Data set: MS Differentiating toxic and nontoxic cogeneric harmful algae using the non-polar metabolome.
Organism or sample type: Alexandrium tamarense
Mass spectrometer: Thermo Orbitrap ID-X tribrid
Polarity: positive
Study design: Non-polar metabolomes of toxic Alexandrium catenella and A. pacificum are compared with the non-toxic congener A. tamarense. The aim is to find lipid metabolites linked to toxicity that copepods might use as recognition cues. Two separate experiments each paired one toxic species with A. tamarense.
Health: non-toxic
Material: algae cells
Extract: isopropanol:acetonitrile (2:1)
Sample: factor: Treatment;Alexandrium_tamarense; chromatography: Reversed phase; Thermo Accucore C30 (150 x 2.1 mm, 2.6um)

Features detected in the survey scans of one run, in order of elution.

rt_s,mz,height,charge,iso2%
159,789.636,5.0e5,1,-
159,958.617,3.5e5,1,-
159,502.410,3.4e5,-,-
159,704.510,1.4e6,1,-
159,805.566,1.2e6,-,-
159,869.574,8.7e5,1,23
159,734.469,8.6e5,-,-
159,922.560,6.9e5,1,-
159,284.295,5.9e5,-,-
159,880.594,5.9e5,1,-
159,343.263,4.9e5,-,-
159,812.604,4.8e5,-,-
159,660.484,4.1e5,1,-
159,568.479,3.8e5,-,-
159,882.549,3.6e5,-,-
159,901.602,3.5e5,-,-
159,702.214,3.4e5,-,-
160,607.436,1.6e6,1,-
160,1018.646,1.4e6,-,-
160,1051.829,8.0e5,1,-
160,755.521,7.7e5,1,-
160,969.497,4.1e5,-,-
160,957.534,3.5e5,-,-
160,968.682,3.4e5,-,-
160,990.703,2.0e6,1,26
160,756.541,8.2e5,1,-
160,769.489,7.2e5,1,-
160,858.558,4.5e5,-,-
160,693.473,3.6e5,-,-
160,956.929,3.6e5,-,-
160,940.317,3.6e5,-,-
161,733.465,2.1e6,-,-
161,1879.603,1.7e6,1,35
161,1032.662,1.1e6,1,26
161,875.584,1.0e6,1,-
161,333.242,8.9e5,-,-
161,1709.011,8.2e5,1,52
161,880.540,7.2e5,-,-
161,931.542,6.5e5,-,-
161,1803.072,5.0e5,2,-
161,698.542,4.4e5,-,-
161,870.567,4.1e5,1,-
161,813.607,3.4e5,-,-
161,766.583,2.1e6,1,-
161,976.651,1.4e6,1,-
161,868.570,1.1e6,-,-
161,1019.650,7.4e5,-,-
161,884.565,3.9e5,-,-
161,975.623,3.7e5,-,-
161,800.604,3.4e5,-,-
162,368.425,3.2e6,1,-
162,847.613,2.8e6,1,-
162,1004.682,1.1e6,1,-
162,593.441,9.0e5,1,-
162,923.608,8.0e5,-,-
162,822.529,7.7e5,1,-
162,808.573,6.1e5,-,-
162,655.490,6.1e5,-,-
162,809.576,5.1e5,-,-
162,922.604,4.4e5,-,-
162,632.473,4.2e5,-,-
162,799.591,3.4e5,-,-
162,780.541,3.4e5,-,-
162,770.557,2.9e6,1,-
162,633.434,1.9e6,1,-
162,840.620,1.2e6,1,-
162,974.564,9.1e5,1,-
162,708.484,8.0e5,1,-
162,1884.057,7.4e5,1,-
162,900.599,7.0e5,-,-
162,654.515,5.3e5,1,-
162,566.407,4.3e5,-,-
162,582.407,3.6e5,-,-
162,659.469,3.4e5,-,-
163,656.510,1.5e6,1,-
163,820.572,1.2e6,1,-
163,698.557,1.1e6,1,-
163,712.572,8.1e5,1,-
163,611.452,5.2e5,1,-
163,724.557,5.1e5,-,-
163,690.473,4.4e5,-,-
163,480.426,3.7e5,-,-
163,561.415,3.7e5,-,-
163,713.439,3.4e5,-,-
163,864.599,3.3e5,-,-
163,416.373,3.2e6,1,-
163,436.342,2.6e6,1,-
163,393.298,2.2e6,1,-
163,478.389,1.4e6,1,-
163,388.342,1.3e6,1,-
163,944.602,1.0e6,1,29
163,810.573,8.2e5,1,-
163,434.384,7.7e5,-,-
163,492.405,6.7e5,-,-
163,259.190,6.3e5,-,-
163,458.420,6.0e5,-,-
163,279.159,4.9e5,-,-
163,803.544,4.5e5,-,-
163,783.575,4.4e5,-,-
164,625.425,2.7e6,1,11
